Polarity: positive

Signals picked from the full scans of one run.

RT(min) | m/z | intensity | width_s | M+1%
70.54 | 527.1 | 2.0e5 | 34 | -
70.59 | 695.0 | 4.1e5 | 33 | -
70.59 | 805.5 | 4.0e5 | 25 | -
70.59 | 622.8 | 3.6e5 | 38 | -
70.59 | 568.4 | 3.1e5 | 73 | -
70.59 | 774.8 | 2.8e5 | 11 | -
70.59 | 425.2 | 2.5e5 | 36 | -
70.59 | 705.2 | 2.4e5 | 28 | -
70.59 | 707.3 | 2.4e5 | 14 | -
70.59 | 564.5 | 2.3e5 | 25 | -
70.59 | 833.7 | 2.3e5 | 20 | -
70.59 | 844.8 | 2.1e5 | 44 | -
70.63 | 854.5 | 3.7e5 | 34 | -
70.63 | 582.1 | 3.7e5 | 31 | -
70.63 | 595.3 | 3.3e5 | 17 | -
70.63 | 626.6 | 3.2e5 | 70 | -
70.63 | 410.2 | 2.6e5 | 17 | -
70.63 | 653.4 | 2.3e5 | 14 | -
70.63 | 618.1 | 2.1e5 | 28 | -
70.68 | 821.8 | 3.8e5 | 36 | -
70.68 | 770.1 | 3.6e5 | 19 | -
70.68 | 563.9 | 3.4e5 | 16 | -
70.68 | 776.2 | 3.1e5 | 37 | -
70.68 | 904.2 | 2.9e5 | 25 | -
70.68 | 885.5 | 2.9e5 | 22 | -
70.68 | 738.9 | 2.9e5 | 25 | -
70.68 | 635.0 | 2.8e5 | 54 | -
70.68 | 511.5 | 2.8e5 | 48 | -
70.68 | 828.9 | 2.8e5 | 28 | -
70.68 | 708.1 | 2.7e5 | 37 | -
70.68 | 622.2 | 2.4e5 | 34 | -
70.68 | 507.9 | 2.3e5 | 19 | -
70.68 | 387.1 | 2.2e5 | 54 | -
70.68 | 721.0 | 2.2e5 | 20 | -
70.68 | 414.2 | 2.2e5 | 85 | -
70.68 | 647.1 | 2.1e5 | 37 | -
70.68 | 814.5 | 2.1e5 | 51 | -
70.68 | 815.8 | 2.0e5 | 25 | -
70.72 | 592.5 | 4.2e5 | 63 | -
70.72 | 709.2 | 4.0e5 | 16 | -
70.72 | 673.6 | 3.5e5 | 22 | -
70.72 | 408.0 | 3.4e5 | 22 | -
70.72 | 868.9 | 2.8e5 | 31 | -
70.72 | 640.7 | 2.4e5 | 22 | -
70.72 | 793.2 | 2.3e5 | 37 | -
70.72 | 921.9 | 2.3e5 | 28 | -
70.72 | 702.6 | 2.1e5 | 22 | -
70.72 | 768.8 | 2.1e5 | 25 | -
70.72 | 445.2 | 1.9e5 | 36 | -
70.77 | 676.1 | 3.9e5 | 36 | -
70.77 | 570.6 | 3.9e5 | 19 | -
70.77 | 689.2 | 3.5e5 | 85 | -
70.77 | 532.0 | 3.5e5 | 19 | -
70.77 | 604.7 | 3.4e5 | 22 | -
70.77 | 633.0 | 3.3e5 | 39 | -
70.77 | 663.0 | 3.2e5 | 39 | -
70.77 | 709.8 | 3.1e5 | 59 | -
70.77 | 693.2 | 3.0e5 | 22 | -
70.77 | 887.3 | 3.0e5 | 45 | -
70.77 | 682.7 | 3.0e5 | 39 | 64
70.77 | 395.2 | 2.9e5 | 45 | -
70.77 | 554.4 | 2.9e5 | 11 | -
70.77 | 884.6 | 2.6e5 | 31 | -
70.77 | 939.3 | 2.4e5 | 40 | -
70.77 | 842.7 | 2.4e5 | 34 | -
70.77 | 827.9 | 2.4e5 | 25 | -
70.77 | 624.7 | 2.3e5 | 54 | -
70.77 | 794.4 | 2.1e5 | 28 | -
70.77 | 760.3 | 2.1e5 | 51 | -
70.77 | 469.8 | 2.0e5 | 39 | -
70.77 | 504.1 | 2.0e5 | 25 | -
70.81 | 561.9 | 3.6e5 | 22 | -
70.81 | 593.5 | 3.4e5 | 31 | -
70.81 | 646.0 | 3.1e5 | 28 | -
70.81 | 624.1 | 3.1e5 | 64 | -
70.81 | 824.2 | 3.1e5 | 31 | -
70.81 | 584.0 | 2.6e5 | 22 | -
70.81 | 699.8 | 2.6e5 | 40 | -
70.81 | 663.6 | 2.5e5 | 31 | -
70.81 | 769.4 | 2.2e5 | 81 | -
70.81 | 529.2 | 2.1e5 | 37 | -
70.81 | 850.6 | 1.9e5 | 17 | -
70.86 | 590.9 | 4.1e5 | 43 | -
70.86 | 891.6 | 3.5e5 | 23 | -
70.86 | 583.5 | 3.3e5 | 61 | -
70.86 | 561.5 | 3.3e5 | 47 | -
70.86 | 698.2 | 3.1e5 | 19 | -
70.86 | 575.3 | 3.0e5 | 39 | -
70.86 | 502.9 | 3.0e5 | 67 | -
70.86 | 813.4 | 2.9e5 | 19 | 80
70.86 | 666.9 | 2.8e5 | 14 | -
70.86 | 632.3 | 2.7e5 | 42 | -
70.86 | 594.7 | 2.6e5 | 40 | -
70.86 | 431.4 | 2.3e5 | 26 | -
70.86 | 375.6 | 2.3e5 | 80 | -
70.86 | 601.5 | 2.0e5 | 14 | -
70.86 | 840.3 | 2.0e5 | 17 | -
70.86 | 933.8 | 1.9e5 | 29 | -
70.86 | 421.7 | 1.9e5 | 48 | -
70.86 | 702.0 | 1.9e5 | 43 | -
